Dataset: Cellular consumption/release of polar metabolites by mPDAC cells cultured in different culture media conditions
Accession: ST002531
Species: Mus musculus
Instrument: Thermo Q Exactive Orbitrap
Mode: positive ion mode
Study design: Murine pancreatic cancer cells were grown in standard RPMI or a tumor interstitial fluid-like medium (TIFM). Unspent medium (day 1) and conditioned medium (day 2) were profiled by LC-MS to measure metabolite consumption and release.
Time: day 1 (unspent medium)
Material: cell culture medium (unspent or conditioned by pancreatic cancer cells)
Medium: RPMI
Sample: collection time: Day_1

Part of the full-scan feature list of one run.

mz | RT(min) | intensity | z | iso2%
309.115 | 10.77 | 7.6e4 | - | -
198.053 | 10.77 | 7.6e4 | - | -
303.140 | 10.77 | 7.3e4 | - | -
159.515 | 10.77 | 6.5e4 | - | -
97.992 | 10.77 | 5.5e4 | - | -
157.171 | 10.77 | 4.9e4 | - | -
283.154 | 10.79 | 3.7e5 | - | -
332.096 | 10.79 | 1.5e5 | - | -
237.137 | 10.79 | 1.3e5 | - | -
172.097 | 10.79 | 1.1e5 | - | -
195.079 | 10.79 | 6.5e4 | - | -
131.082 | 10.79 | 6.3e4 | - | -
114.092 | 10.79 | 5.2e4 | - | -
586.861 | 10.79 | 4.8e4 | - | -
250.891 | 10.79 | 4.7e4 | - | -
299.185 | 10.79 | 4.7e4 | - | -
92.482 | 10.79 | 4.5e4 | - | -
285.169 | 10.81 | 4.7e5 | - | -
276.120 | 10.81 | 3.3e5 | - | -
178.092 | 10.81 | 2.8e5 | - | -
213.090 | 10.81 | 2.0e5 | - | -
400.888 | 10.81 | 1.5e5 | - | -
113.158 | 10.81 | 1.3e5 | - | -
114.161 | 10.81 | 1.3e5 | - | -
669.110 | 10.81 | 6.9e4 | - | -
438.379 | 10.81 | 5.9e4 | - | -
642.173 | 10.83 | 1.9e5 | - | -
638.306 | 10.83 | 1.1e5 | - | -
203.053 | 10.83 | 8.3e4 | - | -
122.081 | 10.83 | 7.4e4 | - | -
96.096 | 10.83 | 7.1e4 | - | -
254.144 | 10.83 | 6.7e4 | - | -
301.949 | 10.83 | 5.0e4 | - | -
212.106 | 10.85 | 6.1e5 | - | -
360.179 | 10.85 | 4.9e4 | - | -
384.582 | 10.85 | 4.6e4 | - | -
680.480 | 10.85 | 4.3e4 | - | -
261.122 | 10.87 | 4.2e5 | 1 | -
286.153 | 10.87 | 3.6e5 | - | -
112.157 | 10.87 | 2.8e5 | - | -
318.130 | 10.87 | 8.1e4 | - | -
306.182 | 10.87 | 7.7e4 | - | -
313.200 | 10.87 | 7.1e4 | - | -
189.124 | 10.87 | 6.2e4 | - | -
98.824 | 10.87 | 5.5e4 | - | -
419.316 | 10.87 | 5.5e4 | - | -
102.092 | 10.87 | 4.6e4 | - | -
109.124 | 10.89 | 4.7e5 | - | -
113.168 | 10.89 | 2.4e5 | - | -
351.152 | 10.89 | 2.2e5 | - | -
182.085 | 10.89 | 1.9e5 | - | -
625.146 | 10.89 | 1.2e5 | - | -
305.146 | 10.89 | 1.1e5 | - | -
101.116 | 10.89 | 9.4e4 | - | -
96.096 | 10.89 | 7.3e4 | - | -
191.141 | 10.89 | 7.2e4 | - | -
86.097 | 10.89 | 6.2e4 | - | -
340.349 | 10.89 | 6.2e4 | - | -
330.203 | 10.89 | 5.5e4 | - | -
209.178 | 10.89 | 5.4e4 | - | -
360.324 | 10.89 | 5.2e4 | - | -
416.216 | 10.89 | 5.1e4 | - | -
89.071 | 10.89 | 5.0e4 | - | -
182.118 | 10.89 | 4.9e4 | - | -
399.892 | 10.89 | 4.6e4 | - | -
128.954 | 10.91 | 4.1e5 | - | -
113.167 | 10.91 | 1.8e5 | - | -
322.911 | 10.91 | 1.3e5 | - | -
647.129 | 10.91 | 1.3e5 | - | -
90.055 | 10.91 | 1.0e5 | - | -
79.990 | 10.91 | 8.3e4 | - | -
92.071 | 10.91 | 8.2e4 | - | -
183.113 | 10.91 | 8.1e4 | - | -
131.163 | 10.91 | 7.1e4 | - | -
186.107 | 10.91 | 4.6e4 | - | -
294.444 | 10.91 | 4.6e4 | - | -
263.136 | 10.93 | 2.7e5 | - | -
139.018 | 10.93 | 2.1e5 | - | -
424.117 | 10.93 | 9.4e4 | - | -
316.189 | 10.93 | 6.9e4 | - | -
106.972 | 10.93 | 5.6e4 | - | -
211.108 | 10.93 | 5.2e4 | - | -
277.096 | 10.93 | 5.2e4 | - | -
168.776 | 10.93 | 4.5e4 | - | -
142.117 | 10.93 | 4.2e4 | - | -
365.106 | 10.95 | 2.0e5 | - | -
440.386 | 10.95 | 6.3e4 | - | -
358.225 | 10.95 | 6.1e4 | - | -
865.329 | 10.95 | 5.6e4 | - | -
104.111 | 10.97 | 4.0e5 | - | -
244.080 | 10.97 | 7.1e4 | - | -
300.108 | 10.99 | 1.4e5 | - | -
332.134 | 10.99 | 1.3e5 | - | -
104.119 | 10.99 | 1.1e5 | - | -
372.191 | 10.99 | 1.1e5 | - | -
160.181 | 10.99 | 7.6e4 | - | -
275.174 | 10.99 | 7.5e4 | - | -
307.162 | 10.99 | 6.4e4 | - | -
172.153 | 10.99 | 6.2e4 | - | -
394.353 | 10.99 | 5.9e4 | - | -
245.150 | 10.99 | 5.6e4 | - | -
131.092 | 10.99 | 5.0e4 | - | -
157.170 | 10.99 | 4.9e4 | - | -
354.181 | 10.99 | 4.9e4 | - | -
189.149 | 10.99 | 4.5e4 | - | -
143.040 | 10.99 | 4.3e4 | - | -
175.119 | 11.01 | 1.3e5 | - | -
195.155 | 11.01 | 7.1e4 | - | -
147.085 | 11.01 | 7.1e4 | - | -
309.149 | 11.01 | 6.1e4 | - | -
158.093 | 11.01 | 4.9e4 | - | -
547.003 | 11.01 | 4.6e4 | - | -
310.152 | 11.03 | 4.8e5 | - | -
377.146 | 11.03 | 2.7e5 | - | -
240.128 | 11.03 | 2.3e5 | - | -
189.135 | 11.03 | 1.9e5 | - | -
318.199 | 11.03 | 1.7e5 | - | -
271.182 | 11.03 | 1.6e5 | - | -
138.055 | 11.03 | 8.8e4 | - | -
282.170 | 11.03 | 6.7e4 | - | -
405.200 | 11.03 | 6.7e4 | - | -
299.116 | 11.03 | 6.2e4 | - | -
286.209 | 11.03 | 4.6e4 | - | -
344.245 | 11.03 | 4.5e4 | - | -
213.094 | 11.03 | 4.3e4 | - | -
284.996 | 11.05 | 4.9e5 | - | -
271.028 | 11.05 | 2.7e5 | - | -
306.978 | 11.05 | 2.5e5 | - | -
278.988 | 11.05 | 1.7e5 | - | -
266.110 | 11.05 | 1.3e5 | - | -
324.219 | 11.05 | 1.0e5 | - | -
193.095 | 11.05 | 6.8e4 | - | -
212.161 | 11.05 | 6.1e4 | - | -
286.991 | 11.05 | 6.1e4 | - | -
315.159 | 11.05 | 5.8e4 | - | -
168.946 | 11.05 | 5.7e4 | - | -
250.052 | 11.05 | 5.6e4 | - | -
120.012 | 11.05 | 5.0e4 | - | -
341.987 | 11.05 | 4.6e4 | - | -
314.215 | 11.07 | 1.7e5 | - | -
271.190 | 11.07 | 1.3e5 | - | -
306.188 | 11.07 | 8.1e4 | - | -
147.084 | 11.07 | 8.0e4 | - | -
115.088 | 11.07 | 5.7e4 | - | -
525.020 | 11.07 | 5.4e4 | - | -
111.056 | 11.07 | 5.2e4 | - | -
240.168 | 11.09 | 3.9e5 | - | -
232.141 | 11.09 | 2.4e5 | - | -
299.196 | 11.09 | 1.2e5 | - | -
104.075 | 11.09 | 7.4e4 | - | -
349.213 | 11.09 | 7.3e4 | - | -
251.042 | 11.09 | 7.3e4 | - | -
289.140 | 11.09 | 5.9e4 | - | -
204.124 | 11.09 | 4.3e4 | - | -
201.124 | 11.09 | 4.2e4 | - | -
288.177 | 11.11 | 5.5e5 | - | -
302.148 | 11.11 | 1.1e5 | - | -
318.080 | 11.11 | 7.8e4 | - | -
122.027 | 11.11 | 6.7e4 | - | -
271.134 | 11.13 | 1.6e5 | - | -
164.930 | 11.13 | 1.0e5 | - | -
163.098 | 11.13 | 9.4e4 | - | -
244.119 | 11.13 | 7.4e4 | - | -
235.093 | 11.13 | 6.8e4 | - | -
238.059 | 11.13 | 6.7e4 | - | -
123.075 | 11.13 | 6.5e4 | - | -
382.973 | 11.13 | 5.4e4 | - | -
278.249 | 11.13 | 4.9e4 | - | -
260.041 | 11.13 | 4.8e4 | - | -
173.129 | 11.13 | 4.7e4 | - | -
187.145 | 11.13 | 4.3e4 | - | -
136.043 | 11.15 | 3.4e5 | - | -
243.120 | 11.15 | 2.9e5 | - | -
139.098 | 11.15 | 2.0e5 | - | -
306.132 | 11.15 | 1.8e5 | - | -
403.085 | 11.15 | 1.8e5 | - | -
152.074 | 11.15 | 1.2e5 | - | -
300.892 | 11.15 | 6.6e4 | - | -
311.117 | 11.15 | 5.7e4 | - | -
181.134 | 11.15 | 5.0e4 | - | -
438.380 | 11.15 | 4.5e4 | - | -
318.125 | 11.15 | 4.4e4 | - | -
294.155 | 11.15 | 4.4e4 | - | -
262.908 | 11.17 | 1.0e5 | - | -
140.082 | 11.17 | 7.8e4 | - | -
260.077 | 11.17 | 7.0e4 | - | -
250.093 | 11.17 | 6.7e4 | - | -
238.119 | 11.17 | 5.3e4 | - | -
239.150 | 11.17 | 5.1e4 | - | -
562.816 | 11.21 | 4.8e4 | - | -
212.085 | 11.23 | 8.6e4 | - | -
676.752 | 11.25 | 6.1e4 | - | -
578.776 | 11.25 | 4.8e4 | - | -
358.877 | 11.27 | 1.8e5 | - | -
460.825 | 11.27 | 8.0e4 | - | -
573.821 | 11.27 | 5.8e4 | - | -
414.898 | 11.27 | 5.8e4 | - | -
400.902 | 11.27 | 4.7e4 | - | -
438.843 | 11.29 | 3.2e5 | - | -
416.861 | 11.29 | 3.0e5 | - | -
